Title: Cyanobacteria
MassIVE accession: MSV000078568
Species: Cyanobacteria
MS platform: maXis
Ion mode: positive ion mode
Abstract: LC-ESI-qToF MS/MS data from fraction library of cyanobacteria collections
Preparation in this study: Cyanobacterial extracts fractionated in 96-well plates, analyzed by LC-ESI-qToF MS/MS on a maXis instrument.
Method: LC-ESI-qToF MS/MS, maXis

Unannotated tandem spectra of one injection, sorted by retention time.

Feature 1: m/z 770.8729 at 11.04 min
767.5948 <10%>; 767.4735 <10%>; 634.8824 <18%>; 596.2324 <9%>; 566.8896 <20%>; 499.9053 <19%>; 498.9030 <25%>; 482.3698 <9%>; 430.9130 <24%>; 385.1832 <10%>; 379.9089 <9%>; 362.9278 <17%>; 337.1060 <11%>; 226.9521 <100%>; 211.9690 <10%>; 161.1320 <9%>; 158.9641 <27%>; 126.8451 <8%>

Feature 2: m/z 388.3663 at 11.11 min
386.2886 <49%>; 386.2484 <66%>; 385.7117 <47%>; 371.2237 <56%>; 346.2261 <46%>; 344.2196 <68%>; 343.1483 <53%>; 341.1714 <43%>; 331.1699 <44%>; 320.8631 <48%>; 320.2194 <54%>; 254.8755 <43%>; 232.0910 <49%>; 222.0897 <50%>; 213.8367 <44%>; 184.9740 <42%>; 184.8906 <100%>; 144.0770 <50%>

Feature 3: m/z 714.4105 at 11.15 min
712.7624 <34%>; 712.4010 <45%>; 711.4178 <62%>; 672.3601 <38%>; 647.8282 <36%>; 524.8294 <37%>; 371.1682 <40%>; 311.3110 <38%>; 311.2829 <35%>; 283.9673 <35%>; 271.9863 <35%>; 243.9384 <79%>; 228.9724 <34%>; 226.9524 <100%>; 177.1122 <34%>; 129.9914 <46%>; 122.9266 <33%>; 107.9660 <35%>

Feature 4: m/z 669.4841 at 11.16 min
667.5365 <34%>; 667.4979 <22%>; 667.3995 <25%>; 667.3203 <36%>; 666.9758 <61%>; 635.8778 <22%>; 625.6813 <21%>; 619.4246 <29%>; 602.2295 <27%>; 531.0200 <22%>; 498.9016 <63%>; 430.9127 <88%>; 362.9267 <57%>; 311.2985 <23%>; 226.9518 <100%>; 158.9655 <35%>; 151.1242 <24%>; 139.9077 <22%>

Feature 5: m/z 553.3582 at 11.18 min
551.6212 <3%>; 551.5649 <4%>; 551.3524 <10%>; 550.6271 <18%>; 515.2900 <3%>; 510.5467 <5%>; 509.5517 <3%>; 508.5446 <5%>; 499.2823 <9%>; 498.2821 <33%>; 497.2802 <100%>; 442.2151 <4%>; 441.2177 <5%>; 226.9502 <5%>

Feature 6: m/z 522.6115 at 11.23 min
520.5700 <52%>; 520.2748 <25%>; 481.5810 <19%>; 403.6757 <21%>; 389.8846 <27%>; 388.8437 <30%>; 367.2808 <20%>; 357.1378 <19%>; 320.8683 <42%>; 298.3404 <19%>; 271.3267 <40%>; 270.3171 <100%>; 267.2736 <20%>; 252.8709 <30%>; 215.0924 <22%>; 184.8880 <26%>; 158.9632 <20%>; 142.9394 <45%>

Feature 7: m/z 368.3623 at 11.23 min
366.1325 <12%>; 332.1078 <7%>; 327.3474 <21%>; 326.3421 <55%>; 324.8938 <8%>; 322.2769 <9%>; 308.3295 <15%>; 296.3363 <7%>; 284.3202 <13%>; 283.3170 <33%>; 282.3141 <100%>; 277.1666 <7%>; 268.3010 <8%>; 264.0461 <7%>; 252.8768 <7%>; 230.0998 <11%>; 184.9032 <10%>; 101.0574 <7%>

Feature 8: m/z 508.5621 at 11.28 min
499.8524 <35%>; 491.5312 <31%>; 469.3273 <47%>; 464.5215 <32%>; 439.8513 <31%>; 401.3562 <31%>; 372.3636 <31%>; 341.3547 <49%>; 334.3351 <31%>; 332.2895 <34%>; 329.2997 <41%>; 320.8710 <31%>; 306.8941 <36%>; 284.2938 <79%>; 270.3157 <34%>; 256.2611 <100%>; 226.2490 <31%>; 114.0589 <43%>

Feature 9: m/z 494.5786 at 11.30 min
492.5913 <14%>; 492.5379 <12%>; 492.4995 <15%>; 492.3090 <12%>; 491.7745 <14%>; 488.2853 <13%>; 485.3565 <14%>; 478.5092 <26%>; 456.3485 <17%>; 455.3154 <20%>; 397.1931 <12%>; 373.8709 <14%>; 362.9278 <26%>; 270.3098 <20%>; 265.9710 <13%>; 256.2648 <12%>; 226.9522 <100%>; 158.9628 <14%>

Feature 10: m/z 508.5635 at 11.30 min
506.5290 <33%>; 506.4822 <32%>; 505.3005 <34%>; 475.7976 <36%>; 469.7913 <35%>; 451.7897 <31%>; 439.1411 <47%>; 407.4359 <37%>; 380.7791 <32%>; 371.1613 <100%>; 325.3107 <38%>; 306.9095 <35%>; 284.3351 <31%>; 270.3194 <33%>; 256.2625 <42%>; 226.9494 <34%>; 160.9707 <50%>; 139.1346 <35%>

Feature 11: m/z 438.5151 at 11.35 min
428.9388 <30%>; 406.2223 <48%>; 401.0178 <32%>; 382.3302 <27%>; 379.3784 <31%>; 371.1625 <100%>; 352.1090 <27%>; 301.1491 <31%>; 299.8209 <27%>; 289.0912 <34%>; 259.1251 <28%>; 254.2086 <26%>; 242.2883 <26%>; 230.8979 <27%>; 218.9245 <29%>; 214.2571 <32%>; 194.1802 <29%>; 166.0860 <35%>

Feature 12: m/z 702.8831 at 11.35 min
700.7652 <10%>; 699.4850 <9%>; 669.9588 <9%>; 669.4583 <15%>; 633.4224 <11%>; 596.4523 <11%>; 566.8921 <12%>; 498.9041 <25%>; 498.8389 <9%>; 469.9344 <11%>; 430.9137 <77%>; 362.9251 <33%>; 347.1597 <9%>; 294.9418 <10%>; 226.9506 <100%>; 189.1684 <13%>; 158.9631 <50%>; 147.1147 <8%>
